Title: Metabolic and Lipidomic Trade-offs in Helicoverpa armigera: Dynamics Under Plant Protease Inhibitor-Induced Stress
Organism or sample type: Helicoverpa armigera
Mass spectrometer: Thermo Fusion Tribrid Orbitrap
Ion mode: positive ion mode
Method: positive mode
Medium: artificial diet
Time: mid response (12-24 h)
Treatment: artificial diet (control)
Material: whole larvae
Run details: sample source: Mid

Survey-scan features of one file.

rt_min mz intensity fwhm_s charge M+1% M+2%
0.61 360.148 5.1e4 13 - - -
0.61 349.138 4.9e4 23 - - -
0.61 281.159 4.8e4 11 - - -
0.61 282.113 4.6e4 11 - - -
0.61 385.242 4.6e4 11 - - -
0.61 670.337 4.6e4 9 - - -
0.61 284.098 4.4e4 7 - - -
0.61 329.180 4.3e4 9 - - -
0.61 634.352 4.3e4 13 - - -
0.61 378.211 4.1e4 13 - - -
0.61 262.127 4.0e4 11 - - -
0.61 298.095 3.7e4 9 - - -
0.64 265.110 5.2e5 11 1 11 -
0.64 283.173 3.8e5 11 1 15 -
0.64 371.238 3.0e5 7 - - -
0.64 261.129 2.5e5 13 - - -
0.64 282.047 2.0e5 9 - - -
0.64 239.147 2.0e5 11 - - -
0.64 379.148 1.9e5 11 1 18 -
0.64 409.181 1.6e5 7 - - -
0.64 515.113 1.6e5 7 - - -
0.64 291.973 1.5e5 9 - - -
0.64 453.207 1.3e5 9 - - -
0.64 254.017 1.3e5 7 - - -
0.64 480.278 1.2e5 13 - - -
0.64 553.165 1.2e5 5 - - -
0.64 222.987 1.2e5 9 - - -
0.64 261.143 1.1e5 11 - - -
0.64 541.259 1.1e5 7 - - -
0.64 300.200 1.1e5 11 - - -
0.64 257.146 1.0e5 9 - - -
0.64 336.210 1.0e5 7 - - -
0.64 258.100 9.3e4 11 - - -
0.64 252.972 9.2e4 7 - - -
0.64 625.279 8.9e4 7 - - -
0.64 669.305 8.6e4 7 - - -
0.64 375.127 8.5e4 11 - - -
0.64 326.205 8.4e4 11 - - -
0.64 537.228 7.5e4 5 - - -
0.64 585.285 7.1e4 7 - - -
0.64 344.226 7.1e4 11 - - -
0.64 274.103 7.0e4 7 - - -
0.64 493.202 6.9e4 7 - - -
0.64 344.179 5.9e4 11 - - -
0.64 336.068 5.9e4 9 - - -
0.64 291.082 5.9e4 9 - - -
0.64 401.284 5.8e4 9 - - -
0.64 387.269 5.4e4 7 - - -
0.64 358.195 4.7e4 7 - - -
0.64 391.206 4.7e4 7 - - -
0.64 299.098 4.6e4 9 - - -
0.64 256.174 4.5e4 11 - - -
0.64 295.163 4.4e4 7 - - -
0.64 315.045 4.3e4 9 - - -
0.64 274.067 4.1e4 11 - - -
0.64 302.148 4.1e4 7 - - -
0.64 360.190 4.0e4 11 - - -
0.64 355.195 3.9e4 11 - - -
0.64 270.191 3.8e4 9 - - -
0.64 314.205 3.7e4 14 - - -
0.64 652.408 3.5e4 14 - - -
0.64 275.999 3.4e4 7 - - -
0.64 487.295 3.4e4 11 - - -
0.67 321.129 9.1e5 9 1 12 -
0.67 273.119 4.5e5 7 - - -
0.67 377.143 3.1e5 14 1 19 -
0.67 425.108 2.9e5 11 1 24 -
0.67 257.991 2.6e5 7 - - -
0.67 263.137 2.0e5 11 - - -
0.67 392.083 1.8e5 11 - - -
0.67 365.155 1.8e5 9 - - -
0.67 241.996 1.7e5 5 - - -
0.67 415.099 1.6e5 7 - - -
0.67 283.049 1.5e5 9 - - -
0.67 407.011 1.4e5 7 - - -
0.67 236.991 1.3e5 11 - - -
0.67 497.233 1.2e5 7 - - -
0.67 255.216 1.2e5 11 - - -
0.67 317.098 7.6e4 9 - - -
0.67 369.247 7.2e4 9 - - -
0.67 335.144 7.0e4 7 - - -
0.67 483.073 6.0e4 11 - - -
0.67 296.074 6.0e4 9 - - -
0.67 391.037 5.9e4 7 - - -
0.67 523.252 5.6e4 11 - - -
0.67 301.093 5.5e4 7 - - -
0.67 576.347 5.4e4 11 - - -
0.67 357.247 5.1e4 11 - - -
0.67 387.237 4.6e4 7 - - -
0.67 269.124 4.4e4 14 - - -
0.67 425.273 4.2e4 11 - - -
0.67 359.263 4.0e4 9 - - -
0.67 258.143 3.9e4 13 - - -
0.67 578.291 3.7e4 7 - - -
0.67 373.196 3.6e4 11 - - -
0.70 281.105 4.1e5 13 1 13 -
0.70 349.160 3.7e5 9 - - -
0.70 312.190 1.1e5 14 - - -
0.70 499.098 1.1e5 7 - - -
0.70 331.127 1.1e5 14 - - -
0.70 274.211 1.1e5 9 - - -
0.70 293.007 9.6e4 7 - - -
0.70 260.195 9.5e4 14 - - -
0.70 313.066 8.8e4 7 - - -
0.70 376.221 8.6e4 11 - - -
0.70 343.944 8.0e4 7 - - -
0.70 291.118 7.7e4 9 - - -
0.70 540.336 7.2e4 11 1 44 -
0.70 342.236 7.1e4 7 - - -
0.70 369.211 6.1e4 13 - - -
0.70 439.289 5.9e4 11 - - -
0.70 331.232 5.6e4 9 - - -
0.70 608.293 5.0e4 7 - - -
0.70 279.168 4.9e4 11 - - -
0.70 256.164 4.9e4 9 - - -
0.70 306.211 4.6e4 11 - - -
0.70 301.150 3.9e4 9 - - -
0.73 387.139 5.8e5 9 1 14 -
0.73 305.134 3.7e5 7 - - -
0.73 328.231 3.0e5 9 - - -
0.73 259.983 2.6e5 9 - - -
0.73 300.191 2.4e5 9 - - -
0.73 267.178 2.3e5 9 - - -
0.73 311.204 1.8e5 9 - - -
0.73 345.129 1.6e5 9 - - -
0.73 479.249 1.6e5 18 1 31 -
0.73 366.210 1.1e5 14 - - -
0.73 441.173 8.6e4 11 - - -
0.73 570.337 8.1e4 9 - - -
0.73 284.205 7.9e4 9 - - -
0.73 295.092 7.7e4 7 - - -
0.73 288.201 7.5e4 13 - - -
0.73 288.226 7.5e4 7 - - -
0.73 261.108 7.1e4 7 - - -
0.73 531.254 6.9e4 13 - - -
0.73 479.129 6.8e4 7 - - -
0.73 283.092 6.4e4 9 - - -
0.73 307.173 5.9e4 7 - - -
0.73 299.253 5.6e4 18 - - -
0.73 301.103 5.4e4 9 - - -
0.73 429.056 4.9e4 7 - - -
0.73 327.970 4.8e4 7 - - -
0.73 406.052 4.2e4 9 - - -
0.73 372.257 3.7e4 11 - - -
0.73 342.200 3.6e4 14 - - -
0.73 460.308 3.5e4 11 - - -
0.76 383.180 1.9e5 13 1 19 -
0.76 337.102 1.8e5 11 - - -
0.76 371.144 1.5e5 9 - - -
0.76 311.123 1.5e5 14 - - -
0.76 306.262 8.2e4 9 - - -
0.76 432.210 7.8e4 11 - - -
0.76 566.306 7.4e4 13 - - -
0.76 459.304 6.6e4 16 - - -
0.76 357.129 6.0e4 11 - - -
0.76 309.108 5.8e4 11 - - -
0.76 359.144 5.5e4 13 - - -
0.76 369.129 5.5e4 9 - - -
0.76 351.200 5.0e4 7 - - -
0.76 403.171 4.8e4 18 - - -
0.76 428.033 4.7e4 7 - - -
0.76 267.097 4.6e4 7 - - -
0.76 353.134 4.2e4 9 - - -
0.76 290.206 4.1e4 18 - - -
0.76 297.108 4.0e4 9 - - -
0.76 257.221 3.7e4 11 - - -
0.76 431.165 3.5e4 11 - - -
0.79 367.137 7.1e5 11 1 9 -
0.79 405.093 2.7e5 9 1 12 -
0.79 412.243 1.7e5 11 1 24 -
0.79 389.119 1.4e5 14 - - -
0.79 313.139 1.4e5 13 - - -
0.79 222.028 1.3e5 13 - - -
0.79 260.220 1.0e5 9 - - -
0.79 341.134 9.2e4 9 - - -
0.79 439.206 7.2e4 14 - - -
0.79 466.288 7.0e4 7 - - -
0.79 329.134 6.9e4 11 - - -
0.79 427.074 6.3e4 7 - - -
0.79 448.289 5.6e4 11 - - -
0.79 337.139 5.5e4 11 - - -
0.79 327.118 5.0e4 13 - - -
0.79 415.170 4.8e4 11 - - -
0.79 339.155 4.7e4 14 - - -
0.79 343.149 4.7e4 20 - - -
0.79 373.267 4.7e4 9 - - -
0.79 339.118 4.6e4 9 - - -
0.79 413.155 4.6e4 13 - - -
0.79 548.295 4.6e4 9 - - -
0.79 397.160 4.6e4 11 - - -
0.79 399.175 4.4e4 14 - - -
0.79 390.078 4.3e4 9 - - -
0.79 981.476 4.0e4 11 - - -
0.79 323.123 3.5e4 7 - - -
0.79 457.217 3.4e4 11 - - -
0.79 393.201 3.4e4 7 - - -
0.79 347.241 3.3e4 11 - - -
0.79 411.176 3.3e4 20 - - -
0.82 590.282 5.8e5 9 1 32 -
0.82 441.293 3.6e5 14 1 28 -
